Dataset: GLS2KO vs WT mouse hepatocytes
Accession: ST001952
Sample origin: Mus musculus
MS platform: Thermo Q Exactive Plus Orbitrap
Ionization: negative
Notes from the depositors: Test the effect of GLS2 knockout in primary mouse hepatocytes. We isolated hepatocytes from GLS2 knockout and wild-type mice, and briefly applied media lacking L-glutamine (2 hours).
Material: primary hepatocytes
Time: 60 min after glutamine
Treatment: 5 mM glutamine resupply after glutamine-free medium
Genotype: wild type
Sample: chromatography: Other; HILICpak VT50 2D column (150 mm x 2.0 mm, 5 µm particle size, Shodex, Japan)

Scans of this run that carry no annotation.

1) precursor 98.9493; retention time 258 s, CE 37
ProductMz	rel_int
98.949	100
70.772	5
82.954	3
97.389	1
89.026	1

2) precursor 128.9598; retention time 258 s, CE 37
ProductMz	rel_int
117.723	100
61.804	96
89.865	93
53.930	92
96.778	85
52.452	84
81.431	75

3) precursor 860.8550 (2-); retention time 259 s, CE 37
ProductMz	rel_int
112.986	100
248.961	46
316.949	34
384.938	16
180.973	11
452.925	8
520.912	4

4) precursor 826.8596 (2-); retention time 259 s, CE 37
ProductMz	rel_int
112.986	100
248.961	38
316.948	23
180.973	7
384.938	7
72.723	5
452.923	4
1031.264	4
1642.406	4
268.127	4
173.078	4
1492.138	4
1230.332	3
110.700	3
66.959	3
238.354	3
167.139	3
199.943	3
324.045	3

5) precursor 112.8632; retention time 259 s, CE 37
ProductMz	rel_int
84.991	100
51.323	53
99.226	52

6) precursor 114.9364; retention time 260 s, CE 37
ProductMz	rel_int
114.937	100
96.202	4
94.928	4
60.613	4
90.988	4

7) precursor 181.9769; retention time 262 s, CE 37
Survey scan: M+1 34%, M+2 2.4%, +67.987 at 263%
ProductMz	rel_int
113.990	100
112.986	23
111.907	18
105.095	16

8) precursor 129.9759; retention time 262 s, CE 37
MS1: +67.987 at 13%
ProductMz	rel_int
61.988	100
81.590	5
64.099	4
58.211	4
56.865	4
51.698	4

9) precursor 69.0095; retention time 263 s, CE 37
ProductMz	rel_int
69.010	100
60.200	39
65.863	39

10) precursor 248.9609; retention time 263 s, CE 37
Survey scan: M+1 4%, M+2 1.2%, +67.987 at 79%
ProductMz	rel_int
112.986	100
71.146	97
114.990	84
97.389	23
71.142	20
208.966	18
86.443	18
134.368	17
50.093	16

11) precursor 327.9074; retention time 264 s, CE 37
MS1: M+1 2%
ProductMz	rel_int
126.905	100
97.382	6

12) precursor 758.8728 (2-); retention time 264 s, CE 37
ProductMz	rel_int
112.986	100
248.962	39
316.950	25
71.180	20
180.974	8
384.938	8
1342.211	6
647.840	4
602.393	4
556.463	4
452.929	4
249.870	4
199.511	4
91.803	4
81.045	3
480.791	3
225.390	3
71.177	3
150.637	3
140.800	3
160.134	3
117.258	3
69.362	3
61.417	3
143.682	3
127.224	3

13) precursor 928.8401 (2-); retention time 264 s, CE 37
ProductMz	rel_int
112.986	100
248.961	58
316.949	42
384.936	21
452.925	14
70.921	13
180.974	10
1752.670	3
1584.251	3

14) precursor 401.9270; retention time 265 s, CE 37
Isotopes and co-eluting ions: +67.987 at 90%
ProductMz	rel_int
61.988	100
129.976	66
72.742	6
173.531	5
264.846	5
224.597	4
117.820	4
92.656	4

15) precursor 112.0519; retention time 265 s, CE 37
ProductMz	rel_int
112.052	100
100.435	12
90.664	11
58.994	10

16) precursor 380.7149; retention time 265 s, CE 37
ProductMz	rel_int
126.905	100
380.716	11

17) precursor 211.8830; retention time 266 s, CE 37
ProductMz	rel_int
126.905	100
211.883	12
61.989	4
163.830	3

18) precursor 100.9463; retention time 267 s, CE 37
ProductMz	rel_int
100.946	100
70.602	13
84.952	3
97.390	2
59.752	2

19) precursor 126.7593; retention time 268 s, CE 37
ProductMz	rel_int
126.905	100
127.049	1

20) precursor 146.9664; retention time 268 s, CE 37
ProductMz	rel_int
61.988	100
89.762	8
74.738	8
64.121	8
103.676	7
99.144	7

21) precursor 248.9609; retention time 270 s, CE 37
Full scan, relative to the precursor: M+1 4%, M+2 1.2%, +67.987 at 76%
ProductMz	rel_int
112.986	100

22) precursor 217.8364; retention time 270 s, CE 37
ProductMz	rel_int
217.837	100
126.905	32
72.368	5
139.257	4
120.543	4

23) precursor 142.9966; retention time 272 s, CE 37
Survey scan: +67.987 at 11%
ProductMz	rel_int
75.009	100
54.557	19
101.969	16
59.799	16
93.531	15
81.857	15

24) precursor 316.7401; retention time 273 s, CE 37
ProductMz	rel_int
112.986	100
180.974	5

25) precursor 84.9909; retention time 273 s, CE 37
ProductMz	rel_int
85.005	100

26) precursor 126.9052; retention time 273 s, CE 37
ProductMz	rel_int
126.905	100

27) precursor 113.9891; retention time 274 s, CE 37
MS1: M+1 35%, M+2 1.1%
ProductMz	rel_int
57.806	100
60.173	87

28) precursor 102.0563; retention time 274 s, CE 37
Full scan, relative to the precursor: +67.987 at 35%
ProductMz	rel_int
74.360	100
90.905	90
72.435	85
58.861	84
74.230	81
58.098	81

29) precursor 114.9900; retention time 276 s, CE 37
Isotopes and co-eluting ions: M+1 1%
ProductMz	rel_int
84.962	100
75.738	95
56.972	90

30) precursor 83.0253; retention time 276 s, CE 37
ProductMz	rel_int
71.196	100
83.025	91
71.201	32
58.423	20
64.058	19
